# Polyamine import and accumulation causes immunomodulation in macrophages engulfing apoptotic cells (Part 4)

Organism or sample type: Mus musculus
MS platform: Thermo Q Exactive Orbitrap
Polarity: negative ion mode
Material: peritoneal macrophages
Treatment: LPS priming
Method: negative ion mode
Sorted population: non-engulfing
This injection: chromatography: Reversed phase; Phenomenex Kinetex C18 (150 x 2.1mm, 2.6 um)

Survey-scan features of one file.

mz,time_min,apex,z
130.930,3.77,1.2e5,-
149.993,3.77,1.1e5,-
103.955,3.77,1.1e5,-
220.959,3.77,9.5e4,-
105.953,3.77,7.6e4,-
221.958,3.77,7.1e4,-
173.955,3.77,7.0e4,-
182.954,3.77,7.0e4,-
110.998,3.77,5.9e4,-
177.967,3.77,5.8e4,-
89.940,3.77,5.6e4,-
192.958,3.77,5.5e4,-
138.859,3.77,5.0e4,-
241.968,3.77,4.8e4,-
271.940,3.77,4.8e4,-
148.905,3.77,4.5e4,-
142.974,3.77,4.3e4,-
153.991,3.77,3.9e4,-
188.971,3.77,3.4e4,-
554.346,3.78,1.2e5,1
206.959,3.78,1.1e5,-
207.865,3.78,1.1e5,-
227.793,3.78,1.0e5,-
119.923,3.78,9.3e4,-
210.930,3.78,7.6e4,-
274.879,3.78,6.9e4,-
242.176,3.78,6.1e4,-
197.900,3.78,6.0e4,-
208.957,3.78,5.3e4,-
180.973,3.78,4.1e4,-
540.330,3.78,3.4e4,-
178.962,3.78,2.8e4,-
102.029,3.78,2.2e4,-
222.124,3.78,1.5e4,-
174.953,3.78,2.0e5,-
277.874,3.78,1.5e5,-
180.939,3.78,1.4e5,-
149.904,3.78,9.0e4,-
199.896,3.78,6.7e4,-
156.000,3.78,4.7e4,-
